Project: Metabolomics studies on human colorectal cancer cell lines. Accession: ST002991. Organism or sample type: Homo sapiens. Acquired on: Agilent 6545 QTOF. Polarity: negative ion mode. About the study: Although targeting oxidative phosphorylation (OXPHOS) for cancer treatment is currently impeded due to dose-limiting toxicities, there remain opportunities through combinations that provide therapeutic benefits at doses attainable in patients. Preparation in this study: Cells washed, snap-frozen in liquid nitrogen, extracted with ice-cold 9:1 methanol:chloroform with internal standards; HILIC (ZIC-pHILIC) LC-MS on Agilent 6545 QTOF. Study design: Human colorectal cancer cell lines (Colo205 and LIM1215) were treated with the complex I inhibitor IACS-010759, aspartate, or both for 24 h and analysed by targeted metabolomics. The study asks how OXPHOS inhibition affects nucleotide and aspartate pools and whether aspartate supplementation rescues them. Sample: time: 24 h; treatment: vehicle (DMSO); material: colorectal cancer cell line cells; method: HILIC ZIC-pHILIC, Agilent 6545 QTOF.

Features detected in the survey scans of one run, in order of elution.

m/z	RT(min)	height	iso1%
241.106	4.47	4.2e3	-
207.011	4.47	2.3e3	-
834.610	4.47	2.2e3	-
419.078	4.48	2.6e3	-
241.084	4.48	2.6e3	-
361.185	4.48	2.2e3	-
244.155	4.49	6.4e3	-
155.071	4.49	5.6e3	-
326.191	4.49	2.5e3	-
325.203	4.50	5.8e3	-
115.076	4.50	3.3e3	-
155.086	4.50	3.2e3	-
199.061	4.50	3.0e3	-
1030.350	4.50	2.7e3	-
243.123	4.51	4.7e3	-
175.097	4.51	4.6e3	-
189.112	4.52	9.1e3	-
236.097	4.52	5.7e3	-
129.056	4.52	5.6e3	-
359.169	4.52	4.2e3	-
227.092	4.52	3.9e3	-
526.349	4.52	3.8e3	-
257.173	4.52	3.7e3	-
187.096	4.52	3.6e3	-
329.115	4.52	3.4e3	-
197.082	4.52	3.2e3	-
217.107	4.52	3.2e3	-
87.008	4.52	3.1e3	-
594.990	4.52	3.1e3	-
261.133	4.52	2.9e3	-
201.112	4.52	2.9e3	-
256.155	4.52	2.8e3	-
129.070	4.52	2.7e3	-
315.141	4.52	2.6e3	-
375.165	4.52	2.5e3	-
309.101	4.52	2.5e3	-
314.195	4.52	2.5e3	-
514.324	4.52	2.3e3	-
355.172	4.52	2.3e3	-
373.184	4.52	2.2e3	-
244.120	4.52	2.1e3	-
175.114	4.52	2.1e3	-
171.137	4.52	2.1e3	-
416.226	4.52	2.1e3	-
197.154	4.53	9.5e3	-
202.108	4.53	7.9e3	-
257.139	4.53	6.2e3	-
301.164	4.53	5.7e3	-
197.171	4.53	5.5e3	-
287.149	4.53	5.1e3	-
259.117	4.53	5.1e3	-
273.132	4.53	4.9e3	-
230.139	4.53	4.9e3	-
213.076	4.53	4.9e3	-
189.130	4.53	4.3e3	-
345.154	4.53	4.1e3	-
203.092	4.53	4.0e3	-
215.092	4.53	3.6e3	-
333.154	4.53	3.5e3	-
229.107	4.53	3.4e3	-
245.138	4.53	3.2e3	-
343.171	4.53	3.1e3	-
230.159	4.53	3.1e3	-
301.126	4.53	3.0e3	-
275.147	4.53	2.9e3	-
245.102	4.53	2.9e3	-
183.102	4.53	2.8e3	-
197.117	4.53	2.7e3	-
288.180	4.53	2.7e3	-
169.086	4.53	2.7e3	-
329.158	4.53	2.7e3	-
89.024	4.53	2.7e3	-
351.143	4.53	2.7e3	-
185.081	4.53	2.7e3	-
315.145	4.53	2.7e3	-
231.123	4.53	2.6e3	-
257.102	4.53	2.6e3	-
271.153	4.53	2.6e3	-
344.149	4.53	2.6e3	-
283.153	4.53	2.4e3	-
319.150	4.53	2.3e3	-
286.165	4.53	2.2e3	-
300.118	4.53	2.2e3	-
353.196	4.53	2.2e3	-
309.131	4.53	2.1e3	-
293.125	4.54	6.2e3	-
201.076	4.54	5.5e3	-
227.147	4.54	4.3e3	-
344.207	4.54	4.3e3	-
512.332	4.54	4.0e3	-
157.086	4.54	3.2e3	-
187.060	4.54	3.1e3	-
273.167	4.54	2.9e3	-
227.128	4.56	9.1e3	-
211.115	4.56	7.6e3	-
200.129	4.56	6.8e3	-
330.191	4.56	3.3e3	-
807.990	4.56	3.0e3	-
226.108	4.56	2.8e3	-
103.999	4.56	2.3e3	-
231.087	4.56	2.2e3	-
200.145	4.57	2.5e3	-
112.028	4.57	2.3e3	-
842.549	4.57	2.1e3	-
147.028	4.59	2.2e3	-
560.900	4.63	7.3e3	-
904.551	4.65	3.3e3	-
247.459	4.65	3.2e3	-
746.545	4.67	3.5e3	-
108.020	4.67	2.8e3	-
188.035	4.68	4.5e3	-
418.099	4.68	4.2e3	-
562.899	4.68	3.3e3	-
930.565	4.68	2.2e3	-
298.194	4.68	2.1e3	-
247.453	4.69	3.2e3	-
311.188	4.69	3.2e3	-
339.223	4.71	2.1e3	-
331.001	4.72	2.5e3	-
169.098	4.74	3.4e3	-
169.114	4.74	2.3e3	-
435.105	4.75	2.9e3	-
257.138	4.75	2.5e3	-
291.159	4.75	2.1e3	-
243.175	4.79	2.6e3	-
842.549	4.79	2.2e3	-
418.098	4.80	4.5e3	-
250.980	4.81	2.4e3	-
765.563	4.84	2.5e3	-
247.460	4.87	3.6e3	-
494.992	4.89	3.9e3	-
560.900	4.95	7.8e3	-
112.015	4.95	5.0e3	-
247.455	4.96	4.1e3	-
250.976	4.98	2.7e3	-
594.990	5.00	2.6e3	-
436.085	5.02	2.3e3	-
243.178	5.02	2.2e3	-
238.126	5.05	2.3e3	-
418.098	5.07	5.2e3	-
494.993	5.07	3.7e3	-
144.045	5.09	3.1e3	-
122.912	5.12	3.7e3	-
311.188	5.13	3.1e3	-
253.016	5.15	2.5e3	-
120.053	5.18	6.1e3	-
188.052	5.18	2.2e3	-
394.998	5.21	4.0e3	-
119.907	5.22	2.2e3	-
122.898	5.28	6.5e3	-
416.112	5.28	3.1e3	-
250.980	5.28	2.1e3	-
257.083	5.29	3.2e3	-
435.105	5.32	5.4e3	-
189.032	5.33	3.2e3	-
247.451	5.34	3.7e3	-
188.939	5.34	2.3e3	-
166.070	5.34	2.3e3	-
603.988	5.36	2.4e3	-
247.455	5.37	3.7e3	-
494.993	5.38	4.0e3	-
764.559	5.38	2.4e3	-
122.967	5.39	3.4e3	-
120.053	5.40	5.9e3	-
344.999	5.40	3.4e3	-
154.037	5.40	2.5e3	-
560.899	5.41	6.9e3	-
220.936	5.45	2.2e3	-
268.010	5.47	2.9e3	-
197.957	5.47	2.2e3	-
444.995	5.49	4.2e3	-
139.014	5.54	2.2e3	-
247.456	5.55	4.0e3	-
172.958	5.55	3.0e3	-
818.586	5.55	2.3e3	-
60.009	5.55	2.2e3	-
186.113	5.59	3.0e3	-
373.104	5.60	2.4e3	-
250.977	5.64	2.9e3	-
76.981	5.64	2.5e3	-
331.001	5.64	2.3e3	-
189.031	5.65	3.9e3	-
594.990	5.67	2.6e3	-
744.582	5.67	2.3e3	-
164.035	5.71	3.9e3	-
434.122	5.71	2.1e3	-
196.045	5.73	6.8e3	-
120.053	5.73	5.5e3	-
342.046	5.73	3.2e3	-
171.066	5.73	2.5e3	-
326.030	5.74	4.1e3	-
235.009	5.74	3.7e3	-
251.034	5.74	2.3e3	-
250.977	5.75	2.8e3	-
326.051	5.75	2.6e3	-
190.071	5.76	2.9e3	-
190.053	5.77	6.1e3	-
562.898	5.77	3.0e3	-
352.097	5.81	5.0e3	-
799.135	5.81	2.4e3	-
139.015	5.85	2.1e3	-
173.045	5.86	3.4e3	-
66.020	5.86	2.3e3	-
253.037	5.86	2.2e3	-
418.099	5.89	5.9e3	-
258.940	5.89	2.2e3	-
444.995	5.90	3.6e3	-
208.025	5.91	2.7e3	-
235.025	5.91	2.4e3	-
342.046	5.92	3.1e3	-
120.053	5.95	5.5e3	-
250.980	5.98	2.9e3	-
716.553	5.98	2.7e3	-
253.018	6.00	3.8e3	-
436.087	6.03	6.3e3	-
344.041	6.03	4.2e3	-
250.976	6.03	3.0e3	-
331.001	6.04	2.9e3	-
342.025	6.05	5.7e3	-
562.899	6.05	2.8e3	-
744.981	6.07	2.2e3	-
347.103	6.08	2.6e3	-
139.998	6.09	2.2e3	-
354.074	6.10	2.1e3	-
391.093	6.11	3.1e3	-
494.994	6.13	4.2e3	-
250.980	6.13	3.1e3	-
380.998	6.17	2.3e3	-
745.556	6.18	2.6e3	-
325.203	6.20	5.9e3	-
342.047	6.24	2.9e3	-
394.998	6.26	4.7e3	-
498.978	6.26	2.2e3	-
494.994	6.30	4.1e3	-
594.989	6.30	3.0e3	-
98.956	6.34	2.5e3	-
251.030	6.35	2.7e3	-
764.554	6.36	3.1e3	-
108.997	6.38	2.9e3	-
250.981	6.40	2.7e3	-
847.621	6.42	3.2e3	-
774.542	6.43	2.2e3	-
716.552	6.44	2.9e3	-
599.181	6.47	2.3e3	-
444.996	6.49	4.4e3	-
344.062	6.51	2.4e3	-
342.046	6.52	3.0e3	-
562.900	6.52	2.6e3	-
744.982	6.52	2.2e3	-
120.053	6.53	5.3e3	-
594.988	6.53	2.8e3	-
255.086	6.53	2.2e3	-
198.972	6.54	2.1e3	-
220.936	6.55	2.3e3	-
394.998	6.56	5.1e3	-
560.900	6.57	5.0e3	-
247.454	6.58	5.0e3	-
416.111	6.61	6.2e3	-
256.236	6.61	2.4e3	-
434.122	6.62	3.8e3	-
331.000	6.65	3.0e3	-
312.192	6.65	2.3e3	-
283.283	6.67	6.6e3	-
760.513	6.67	2.2e3	-
329.114	6.69	2.9e3	-
325.046	6.69	2.4e3	-
494.993	6.71	5.0e3	-
617.166	6.72	2.2e3	-
251.030	6.73	2.8e3	-
794.581	6.73	2.6e3	-
722.511	6.73	2.2e3	-
190.052	6.73	2.1e3	-
436.110	6.74	3.3e3	-
284.267	6.74	2.9e3	-
789.547	6.75	2.2e3	-
997.013	6.76	9.5e3	22
244.985	6.76	8.7e3	-
471.966	6.76	6.7e3	-
262.988	6.76	3.3e3	-
108.020	6.78	3.2e3	-
108.033	6.78	2.3e3	-
132.923	6.79	3.5e3	-
115.920	6.79	3.4e3	-
339.220	6.80	4.3e3	-
250.978	6.80	3.6e3	-
716.553	6.81	2.6e3	-
231.004	6.82	6.8e3	-
255.252	6.83	5.6e3	-
199.006	6.83	2.9e3	-
373.104	6.83	2.7e3	-
240.161	6.83	2.4e3	-
606.849	6.84	3.0e3	-
436.110	6.86	3.3e3	-
135.985	6.87	6.2e3	-
112.015	6.87	2.2e3	-
131.007	6.88	3.9e3	-
364.893	6.88	2.5e3	-
379.931	6.89	2.1e3	-
599.156	6.90	4.3e3	-
295.002	6.90	3.2e3	-
581.959	6.90	2.9e3	-
434.099	6.91	7.3e3	-
100.961	6.91	2.1e3	-
195.005	6.92	4.2e3	-
604.849	6.92	3.5e3	-
90.021	6.93	5.4e3	-
380.998	6.93	2.4e3	-
1044.932	6.93	2.3e3	-
988.012	6.93	2.2e3	-
419.079	6.95	2.9e3	-
194.988	6.96	8.2e3	-
245.004	6.97	4.6e3	-
149.994	6.97	2.3e3	-
354.067	6.97	2.1e3	-
312.192	6.99	2.1e3	-
344.999	7.01	5.0e3	-
326.187	7.01	3.9e3	-
944.940	7.01	3.6e3	-
1171.978	7.01	3.0e3	-
818.584	7.02	2.6e3	-
130.992	7.07	7.4e3	-
297.152	7.07	7.3e3	-
594.989	7.07	3.7e3	-
346.934	7.07	2.6e3	-
325.204	7.08	8.2e3	-
498.977	7.08	5.2e3	-
240.161	7.08	2.9e3	-
380.906	7.08	2.5e3	-
96.009	7.08	2.5e3	-
471.966	7.09	8.7e3	-
311.188	7.09	8.1e3	-
94.005	7.09	3.6e3	-
258.921	7.10	7.0e3	-
122.968	7.10	4.3e3	-
938.004	7.10	3.7e3	-
561.876	7.10	3.5e3	-
331.001	7.10	3.3e3	-
265.147	7.10	3.1e3	-
144.992	7.10	3.0e3	-
340.906	7.10	2.2e3	-
987.011	7.11	7.6e3	-
164.984	7.11	7.3e3	-
220.936	7.11	2.9e3	-
436.112	7.11	2.5e3	-
111.013	7.11	2.4e3	-
90.010	7.13	9.2e3	-
339.199	7.13	8.8e3	27
247.458	7.13	5.3e3	-
163.988	7.13	3.6e3	-
258.940	7.13	3.5e3	-
807.990	7.13	3.2e3	-
373.104	7.13	2.8e3	-
112.999	7.13	2.8e3	-
240.157	7.13	2.3e3	-
198.971	7.14	5.2e3	-
338.908	7.14	4.5e3	-
165.000	7.14	3.8e3	-
312.171	7.14	3.6e3	-
469.944	7.14	2.9e3	-
112.985	7.15	6.3e3	-
242.961	7.15	4.4e3	-
233.039	7.15	3.0e3	-
603.986	7.15	2.7e3	-
118.016	7.15	2.4e3	-
139.999	7.15	2.2e3	-
196.028	7.16	9.9e3	-
141.924	7.16	3.7e3	-
114.936	7.16	3.5e3	-
302.928	7.16	3.3e3	-
197.957	7.16	3.3e3	-
138.987	7.16	2.4e3	-
426.837	7.16	2.4e3	-
649.808	7.16	2.2e3	-
196.045	7.17	5.3e3	-
260.128	7.17	4.2e3	-
430.996	7.17	2.1e3	-
281.002	7.18	5.3e3	-
375.031	7.18	4.2e3	-
154.087	7.18	3.3e3	-
397.195	7.18	2.9e3	-
599.319	7.18	2.4e3	-
66.010	7.19	8.9e3	-
115.076	7.19	8.8e3	-
341.181	7.19	8.5e3	-
127.053	7.19	8.3e3	-
83.050	7.19	7.5e3	-
143.035	7.19	7.2e3	-
173.081	7.19	7.1e3	-
227.146	7.19	7.0e3	-
241.144	7.19	6.3e3	-
494.993	7.19	5.4e3	-
235.170	7.19	5.2e3	-
228.160	7.19	5.1e3	-
181.006	7.19	4.6e3	-
242.176	7.19	4.4e3	-
115.090	7.19	3.9e3	-
66.020	7.19	3.9e3	-
152.987	7.19	3.9e3	-
213.076	7.19	3.8e3	-
172.986	7.19	3.8e3	-
